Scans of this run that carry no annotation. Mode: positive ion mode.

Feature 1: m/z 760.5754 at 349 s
81.0692; 8 / 105.0667; 9 / 132.0888; 8 / 135.1193; 9 / 155.0077; 8 / 168.0600; 9 / 178.9208; 8 / 184.0724; 100 /
197.0400; 9 / 265.2628; 12 / 313.2674; 9 / 338.2760; 7 / 352.2846; 9 / 486.1867; 8 / 545.3276; 7 / 577.5162; 28 /
686.3428; 13 / 705.4415; 11

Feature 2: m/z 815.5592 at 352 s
124.9991; 9 / 184.0741; 100 / 185.0763; 9 / 204.0871; 15 / 207.9971; 39 / 221.0671; 8 / 229.1138; 8 / 341.3112; 13 /
366.1378; 10 / 575.5121; 8 / 605.5446; 12 / 613.2858; 9 / 628.5419; 9 / 629.5435; 35 / 630.5627; 18 / 631.5607; 41 /
708.3389; 8 / 813.5307; 20

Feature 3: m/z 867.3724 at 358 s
95.0850; 6 / 199.1805; 6 / 269.1185; 6 / 384.8297; 6 / 402.8816; 5 / 437.1925; 18 / 453.1666; 100 / 454.1742; 24 /
454.2525; 7 / 455.1599; 11 / 600.5672; 6 / 603.5187; 10 / 604.5381; 11 / 605.5447; 15 / 606.5522; 7 / 688.3648; 8 /
833.2203; 6 / 841.9913; 6

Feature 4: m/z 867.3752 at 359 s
102.0543; 7 / 382.1630; 8 / 437.1932; 10 / 438.2022; 11 / 453.1646; 100 / 454.1687; 15 / 455.1663; 14 / 455.2422; 6 /
462.7631; 7 / 465.5297; 8 / 551.8962; 6 / 603.5320; 25 / 604.5348; 7 / 605.5563; 8 / 606.5503; 6 / 810.9023; 7 /
820.0482; 7 / 823.0022; 7

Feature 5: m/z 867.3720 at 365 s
169.1342; 2 / 186.0787; 1 / 186.1255; 2 / 203.0647; 1 / 341.3015; 2 / 437.1915; 5 / 453.1670; 100 / 454.1693; 28 /
455.1662; 10 / 456.1729; 3 / 456.9705; 1 / 595.6581; 1 / 604.5343; 3 / 605.5472; 5 / 606.5530; 4 / 684.7643; 2 /
708.5372; 2 / 754.7654; 2

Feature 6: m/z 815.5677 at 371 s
184.0728; 100 / 207.9989; 33 / 209.0012; 13 / 254.1495; 8 / 264.2627; 9 / 274.0902; 12 / 337.2778; 8 / 605.5483; 8 /
606.5347; 9 / 624.8067; 9 / 627.5277; 15 / 629.5502; 41 / 630.5519; 25 / 631.5582; 20 / 632.5710; 10 / 725.5334; 8 /
812.5408; 11 / 813.5352; 9

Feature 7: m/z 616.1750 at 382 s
86.0984; 6 / 148.9861; 5 / 154.0415; 4 / 236.9843; 4 / 336.8824; 5 / 354.8614; 5 / 360.8593; 6 / 361.1985; 5 /
405.3286; 5 / 432.9688; 5 / 486.6874; 5 / 543.1679; 6 / 555.2525; 5 / 557.1602; 31 / 558.1627; 6 / 607.9703; 5 /
614.1815; 6 / 616.1742; 100

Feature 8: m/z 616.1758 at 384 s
121.0273; 7 / 161.1407; 5 / 193.1188; 5 / 210.1607; 5 / 211.1398; 5 / 401.1563; 5 / 441.2585; 4 / 448.1971; 5 /
455.5390; 5 / 498.2612; 6 / 547.3030; 5 / 549.5873; 7 / 557.1641; 19 / 558.1617; 7 / 558.1954; 6 / 559.1719; 6 /
614.1964; 7 / 616.1732; 100

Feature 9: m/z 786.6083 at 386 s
184.0720; 26 / 239.1239; 2 / 265.2538; 1 / 267.2831; 1 / 337.2720; 2 / 339.2955; 4 / 341.3052; 2 / 352.2849; 2 /
363.2770; 2 / 369.1592; 1 / 377.9337; 2 / 526.3284; 2 / 603.5323; 40 / 604.5383; 9 / 605.5469; 100 / 605.6235; 2 /
606.5524; 13 / 784.5763; 4

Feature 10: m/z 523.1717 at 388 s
86.0940; 4 / 104.1082; 17 / 125.0004; 11 / 151.1452; 4 / 184.0728; 100 / 185.0722; 10 / 186.0674; 3 / 199.0381; 3 /
258.1098; 5 / 273.0992; 3 / 317.2469; 4 / 337.2691; 5 / 339.2561; 3 / 339.2875; 3 / 353.1563; 3 / 502.3268; 3 /
520.3361; 8 / 523.1696; 6

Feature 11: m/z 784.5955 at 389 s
111.0757; 5 / 164.0056; 4 / 184.0722; 100 / 185.0757; 9 / 265.2767; 5 / 281.1383; 5 / 339.2879; 19 / 340.3031; 4 /
341.3095; 6 / 362.2690; 4 / 411.1292; 4 / 476.0768; 4 / 485.9886; 5 / 601.4955; 7 / 603.5289; 51 / 605.5501; 4 /
725.7704; 5 / 760.0995; 5

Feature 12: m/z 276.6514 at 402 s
86.0944; 10 / 104.1063; 58 / 112.9917; 29 / 131.0017; 15 / 136.9301; 20 / 149.0125; 32 / 151.0764; 10 / 158.9639; 11 /
165.0297; 10 / 184.0715; 100 / 190.9581; 15 / 198.9667; 11 / 216.9761; 27 / 221.1125; 9 / 228.9790; 10 / 236.9799; 11 /
246.9829; 10 / 274.2796; 11

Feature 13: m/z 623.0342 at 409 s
141.1000; 27 / 182.0045; 25 / 187.1125; 24 / 209.9686; 21 / 216.1429; 25 / 244.9504; 25 / 290.9231; 24 / 333.9513; 24 /
395.9483; 43 / 413.9885; 29 / 457.0130; 35 / 475.9926; 22 / 477.9727; 37 / 540.0002; 84 / 541.0031; 46 / 558.0003; 35 /
558.0338; 21 / 623.0323; 100

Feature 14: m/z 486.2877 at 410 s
95.0801; 3 / 97.1014; 5 / 98.9817; 3 / 109.0984; 5 / 125.0179; 3 / 125.1261; 2 / 155.0087; 11 / 173.0221; 6 /
184.0716; 6 / 235.0724; 2 / 239.2288; 3 / 247.0523; 4 / 313.2735; 100 / 314.2756; 24 / 314.3640; 2 / 315.2703; 3 /
315.2934; 3 / 324.0269; 2

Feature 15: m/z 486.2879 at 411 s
86.0978; 4 / 98.9854; 20 / 104.1048; 7 / 105.1080; 9 / 124.9982; 12 / 155.0098; 10 / 173.0166; 7 / 184.0735; 13 /
185.0737; 5 / 186.0728; 5 / 228.9989; 5 / 239.2340; 7 / 313.2734; 100 / 314.2754; 27 / 315.2791; 5 / 359.6530; 5 /
361.0191; 4 / 484.3492; 4

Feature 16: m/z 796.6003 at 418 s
102.0530; 7 / 120.9695; 7 / 137.0261; 8 / 173.0233; 6 / 184.0739; 100 / 195.0005; 7 / 217.1164; 8 / 219.2156; 7 /
265.1266; 7 / 372.3036; 9 / 388.2921; 7 / 605.5526; 6 / 606.6011; 6 / 607.5531; 12 / 608.5479; 8 / 609.5560; 6 /
655.5602; 13 / 796.6059; 12

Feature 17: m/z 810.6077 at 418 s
118.0770; 2 / 146.9813; 4 / 184.0723; 100 / 185.0751; 3 / 207.9991; 24 / 264.2632; 3 / 337.2731; 7 / 339.2881; 7 /
361.2665; 2 / 603.5311; 2 / 605.5462; 5 / 625.5109; 2 / 626.5330; 2 / 627.5328; 14 / 629.5503; 12 / 670.6451; 2 /
671.6279; 3 / 810.6005; 2

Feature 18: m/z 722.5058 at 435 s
165.1005; 5 / 177.1114; 13 / 184.0716; 100 / 185.0794; 4 / 191.1066; 5 / 221.1381; 5 / 269.2263; 4 / 279.2622; 5 /
291.2296; 9 / 292.2378; 5 / 317.2522; 5 / 339.2881; 7 / 361.2727; 16 / 363.2845; 5 / 682.4880; 5 / 705.4810; 4 /
720.5888; 6 / 722.5046; 10

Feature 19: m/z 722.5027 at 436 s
129.0520; 5 / 133.0856; 15 / 147.0851; 6 / 184.0728; 100 / 185.0755; 15 / 214.1130; 5 / 247.2084; 10 / 248.2156; 5 /
284.2810; 5 / 291.2359; 18 / 292.2326; 8 / 335.2546; 7 / 361.2691; 24 / 364.2537; 8 / 465.2158; 5 / 583.5088; 6 /
613.5978; 5 / 720.5958; 13

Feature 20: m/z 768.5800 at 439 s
125.1324; 5 / 136.1226; 6 / 184.0715; 100 / 341.3024; 13 / 389.2975; 7 / 461.2587; 4 / 496.2400; 5 / 497.3396; 4 /
512.0648; 4 / 525.1951; 4 / 585.5253; 4 / 592.7439; 5 / 625.5226; 5 / 627.5260; 13 / 628.5460; 10 / 709.5105; 4 /
711.4123; 5 / 768.5876; 8

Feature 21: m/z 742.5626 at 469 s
95.0880; 3 / 155.0898; 2 / 184.0729; 100 / 185.0776; 5 / 190.9637; 2 / 263.2389; 3 / 263.2975; 2 / 306.2769; 4 /
330.3320; 2 / 479.3361; 2 / 601.5053; 5 / 603.5336; 30 / 604.5452; 7 / 605.5458; 14 / 683.5024; 2 / 703.4646; 3 /
739.5846; 2 / 742.5698; 3

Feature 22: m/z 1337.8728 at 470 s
206.0945; 5 / 292.1068; 6 / 366.1396; 100 / 367.1537; 17 / 454.1519; 6 / 529.1898; 5 / 630.6283; 15 / 632.5646; 5 /
690.2448; 7 / 691.2635; 8 / 712.1221; 5 / 730.5876; 5 / 743.5695; 6 / 782.5803; 5 / 812.5349; 8 / 874.5472; 5 /
885.5246; 5 / 1319.8367; 7

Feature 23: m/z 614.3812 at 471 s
126.0553; 25 / 138.0547; 100 / 139.0563; 23 / 144.0634; 20 / 168.0632; 98 / 169.0670; 14 / 186.0726; 23 / 187.0762; 11 /
204.0828; 51 / 252.2673; 13 / 264.2676; 92 / 265.2708; 10 / 282.2746; 11 / 366.1312; 24 / 371.2312; 9 / 502.4947; 20 /
520.5020; 60 / 521.5148; 28

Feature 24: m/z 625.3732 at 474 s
126.0540; 10 / 138.0518; 8 / 168.0582; 12 / 204.0829; 10 / 227.9226; 7 / 264.2642; 15 / 271.1214; 7 / 274.0960; 17 /
310.1303; 7 / 366.1372; 14 / 399.7617; 9 / 451.2858; 9 / 518.4900; 7 / 520.4997; 21 / 616.3599; 18 / 616.8730; 6 /
622.0276; 100 / 623.0285; 21

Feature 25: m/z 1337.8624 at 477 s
168.0681; 4 / 184.0843; 6 / 187.0801; 7 / 366.1385; 100 / 367.1391; 15 / 528.2004; 12 / 630.6378; 5 / 657.2493; 5 /
747.5022; 4 / 796.5920; 6 / 810.6012; 4 / 810.6898; 5 / 811.6601; 6 / 813.5606; 5 / 926.6805; 4 / 974.7219; 5 /
1128.6719; 4 / 1153.8970; 4

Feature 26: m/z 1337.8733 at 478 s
138.0551; 5 / 168.0659; 13 / 204.0848; 7 / 283.0130; 5 / 366.1363; 100 / 367.1418; 25 / 369.1438; 5 / 492.4109; 4 /
528.1932; 7 / 629.4319; 5 / 657.2356; 6 / 690.2493; 9 / 757.5395; 7 / 765.5530; 6 / 788.6082; 5 / 1115.6672; 5 /
1252.8092; 5 / 1295.6923; 5

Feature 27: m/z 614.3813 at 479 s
126.0541; 14 / 138.0540; 100 / 139.0590; 8 / 144.0629; 5 / 168.0646; 42 / 169.0655; 6 / 186.0761; 25 / 204.0855; 36 /
252.2676; 8 / 264.2669; 98 / 265.2725; 23 / 282.2774; 15 / 366.1348; 11 / 502.4975; 19 / 503.5075; 11 / 504.5253; 6 /
520.5060; 37 / 521.5102; 18

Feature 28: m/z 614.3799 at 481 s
126.0542; 9 / 138.0536; 100 / 139.0556; 6 / 144.0668; 6 / 168.0648; 59 / 169.0690; 6 / 186.0737; 20 / 204.0864; 44 /
252.2642; 9 / 264.2679; 83 / 265.2699; 17 / 282.2810; 10 / 366.1372; 24 / 490.4968; 6 / 502.4992; 23 / 504.5114; 7 /
520.5078; 52 / 521.5106; 17

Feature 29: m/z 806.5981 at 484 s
146.9798; 17 / 164.1504; 5 / 184.0728; 100 / 185.0772; 8 / 207.9939; 8 / 337.2782; 7 / 361.2779; 6 / 371.3718; 5 /
387.2975; 8 / 474.3737; 5 / 506.3596; 5 / 604.5405; 5 / 605.5474; 12 / 625.5081; 7 / 627.5403; 7 / 748.5438; 5 /
749.5078; 8 / 751.5169; 5

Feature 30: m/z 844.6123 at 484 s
105.0688; 7 / 167.0542; 8 / 184.0715; 100 / 207.0491; 7 / 236.0922; 9 / 403.3217; 6 / 434.1177; 9 / 464.3530; 6 /
564.5119; 7 / 606.5554; 6 / 607.5659; 10 / 655.5543; 10 / 656.5692; 8 / 659.5948; 9 / 661.6254; 6 / 783.5305; 7 /
789.5792; 6 / 842.5035; 7

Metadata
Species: Homo sapiens
Mass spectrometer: maXis
Study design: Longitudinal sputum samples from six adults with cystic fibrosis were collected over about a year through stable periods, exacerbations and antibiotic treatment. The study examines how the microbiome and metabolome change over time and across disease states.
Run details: extract: ethyl acetate and methanol; material: sputum; clinical group: cystic fibrosis; method: Bruker maXis Impact II, C18 reversed-phase LC-MS/MS
Project: Longitudinal CF Sputum Samples
Keywords: Cystic Fibrosis
